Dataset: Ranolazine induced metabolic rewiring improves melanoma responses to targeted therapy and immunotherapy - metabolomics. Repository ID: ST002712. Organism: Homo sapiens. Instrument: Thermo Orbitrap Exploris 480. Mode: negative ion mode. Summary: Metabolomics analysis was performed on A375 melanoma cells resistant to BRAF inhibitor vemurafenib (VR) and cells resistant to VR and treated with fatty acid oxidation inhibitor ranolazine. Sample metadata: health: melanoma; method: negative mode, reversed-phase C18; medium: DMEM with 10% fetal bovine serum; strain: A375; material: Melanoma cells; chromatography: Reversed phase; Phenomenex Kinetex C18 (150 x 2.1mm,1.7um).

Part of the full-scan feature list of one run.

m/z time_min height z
873.550 2.89 9.3e5 -
427.200 2.89 8.7e5 -
202.079 2.89 2.4e6 -
158.939 2.90 2.6e6 -
116.929 2.90 3.3e7 -
861.550 2.90 1.9e7 1
158.939 2.92 2.2e6 -
134.895 2.92 9.7e5 -
835.534 2.92 1.1e7 1
863.556 2.92 2.9e6 1
114.934 2.92 1.9e6 -
118.927 2.92 1.0e6 -
216.854 2.92 8.1e5 -
116.929 2.93 3.5e7 -
117.929 2.93 4.3e6 -
158.939 2.93 2.4e6 -
157.052 2.94 1.1e6 -
159.067 2.94 7.4e5 -
415.307 2.95 1.9e6 1
114.934 2.95 1.5e6 -
391.262 2.95 1.2e6 1
134.895 2.96 1.9e6 -
118.927 2.96 1.1e6 -
401.291 2.96 7.5e5 1
141.017 2.97 9.6e5 -
112.986 2.99 8.2e5 -
141.017 3.00 1.1e6 1
118.927 3.00 8.6e5 -
116.929 3.01 2.8e7 -
389.309 3.01 2.7e7 1
375.293 3.01 8.8e6 1
509.362 3.01 4.8e6 1
141.017 3.01 1.2e6 -
587.339 3.01 1.1e6 1
134.895 3.03 2.2e6 -
136.892 3.04 7.4e5 -
83.025 3.04 3.1e6 -
145.052 3.04 1.4e6 -
141.017 3.05 1.3e6 -
118.927 3.05 8.5e5 1
391.306 3.06 7.7e5 1
683.417 3.06 7.6e5 1
404.310 3.06 1.0e6 1
379.262 3.06 1.9e6 1
141.017 3.06 1.3e6 -
114.934 3.08 1.4e6 -
117.929 3.08 3.8e6 -
255.233 3.09 6.0e7 1
116.929 3.09 3.4e7 1
585.528 3.09 7.3e6 1
365.265 3.09 5.8e6 1
585.510 3.09 2.2e6 1
613.541 3.09 1.9e6 1
351.221 3.09 1.9e6 1
136.892 3.09 1.3e6 -
337.236 3.09 1.2e6 1
511.473 3.09 1.1e6 1
112.986 3.09 8.7e5 -
417.340 3.09 7.6e5 1
536.381 3.10 1.4e6 -
141.017 3.10 9.4e5 -
729.626 3.10 8.3e5 1
116.929 3.10 2.5e7 -
118.927 3.12 1.0e6 1
141.017 3.12 1.2e6 -
116.929 3.13 3.2e7 -
106.041 3.13 8.4e5 -
281.249 3.14 5.5e6 1
136.892 3.14 1.2e6 -
118.927 3.14 8.4e5 -
118.927 3.15 7.6e5 -
116.929 3.17 3.1e7 -
136.892 3.17 1.5e6 -
118.927 3.19 8.3e5 -
116.929 3.21 3.5e7 -
134.895 3.21 7.5e6 -
887.566 3.21 6.1e6 1
117.929 3.21 4.1e6 -
158.939 3.21 3.1e6 -
136.892 3.21 2.3e6 -
83.025 3.21 1.3e6 -
141.017 3.21 1.2e6 -
118.927 3.21 1.0e6 -
135.895 3.21 9.6e5 -
141.017 3.23 1.2e6 -
83.025 3.24 7.4e5 -
134.895 3.25 2.6e6 -
116.929 3.26 2.5e7 -
134.895 3.27 2.3e6 -
158.939 3.28 3.0e6 -
417.322 3.30 1.1e8 1
403.306 3.30 5.1e7 1
117.929 3.30 2.5e6 -
128.010 3.30 9.3e5 -
393.278 3.31 7.6e7 1
116.929 3.31 2.2e7 -
715.610 3.31 4.1e6 1
283.264 3.31 1.5e6 1
457.226 3.31 5.4e6 1
457.226 3.34 5.7e6 1
117.929 3.34 2.9e6 -
395.283 3.34 2.2e6 1
627.557 3.34 1.6e6 1
269.249 3.34 1.1e6 1
913.581 3.34 1.1e6 1
112.986 3.36 7.4e5 -
134.895 3.37 2.3e6 -
141.017 3.38 9.3e5 -
116.929 3.39 2.7e7 -
136.892 3.39 7.5e5 -
158.939 3.39 3.0e6 -
116.929 3.40 3.1e7 1
117.929 3.40 3.5e6 -
587.339 3.40 1.4e6 1
677.550 3.40 1.1e6 -
136.892 3.40 1.1e6 -
112.986 3.40 8.9e5 -
106.041 3.40 8.4e6 -
141.017 3.40 9.6e5 -
158.939 3.41 2.6e6 -
116.929 3.42 2.3e7 -
141.017 3.46 1.5e6 -
389.309 3.46 1.4e7 1
509.362 3.46 4.5e6 1
533.406 3.46 2.5e6 -
536.381 3.46 1.1e6 1
473.385 3.46 8.3e5 1
239.078 3.46 7.8e5 -
116.929 3.47 2.5e7 -
141.017 3.50 1.6e6 -
83.025 3.50 3.0e6 1
145.052 3.50 1.4e6 -
65.015 3.50 9.1e5 -
116.929 3.55 2.4e7 -
117.929 3.55 2.8e6 -
134.895 3.55 4.3e6 -
136.892 3.55 1.3e6 -
116.929 3.58 2.4e7 -
136.892 3.59 1.3e6 -
118.927 3.59 1.0e6 -
117.929 3.60 4.3e6 -
114.934 3.60 1.9e6 -
141.017 3.60 1.5e6 -
83.025 3.61 1.9e6 -
116.929 3.62 3.7e7 -
134.895 3.62 4.9e6 -
158.939 3.62 4.1e6 1
365.265 3.62 3.3e6 1
118.927 3.62 1.0e6 1
134.895 3.63 2.5e6 -
158.939 3.63 3.5e6 1
83.025 3.64 2.8e6 -
283.264 3.65 2.7e7 1
613.560 3.65 1.6e6 1
136.892 3.65 1.6e6 -
379.252 3.65 1.4e6 1
118.927 3.65 1.0e6 -
145.052 3.65 1.1e6 -
134.895 3.67 4.1e6 -
83.025 3.67 3.2e6 -
655.385 3.69 1.1e6 1
631.341 3.69 9.5e5 1
106.041 3.70 1.6e6 -
141.017 3.70 1.5e6 -
118.927 3.71 7.7e5 -
116.929 3.72 2.8e7 -
136.892 3.72 1.1e6 -
341.174 3.72 1.0e6 1
275.054 3.72 8.2e5 -
83.025 3.73 6.2e6 1
145.052 3.73 1.6e6 -
65.015 3.73 8.7e5 -
118.927 3.74 8.3e5 -
747.518 3.75 4.2e6 1
375.294 3.76 7.1e6 1
83.025 3.76 5.5e6 -
519.391 3.76 1.8e6 1
351.203 3.76 8.1e5 1
116.929 3.76 2.9e7 -
403.307 3.76 7.8e5 1
863.566 3.77 5.7e6 1
88.004 3.77 1.5e6 -
308.099 3.78 7.4e5 1
389.291 3.78 8.4e5 1
436.283 3.78 8.4e5 1
141.017 3.79 1.4e7 1
127.001 3.79 5.1e6 1
112.986 3.80 1.8e6 -
305.023 3.80 9.4e5 -
291.007 3.80 8.1e5 1
223.020 3.80 1.1e6 1
198.897 3.82 9.8e5 -
196.902 3.82 8.3e5 -
116.929 3.82 2.5e6 -
141.017 3.85 3.2e6 -
83.025 3.85 2.0e6 -
194.906 3.87 1.7e6 -
116.929 3.88 2.9e6 -
83.025 3.88 2.0e6 -
194.906 3.89 2.3e6 -
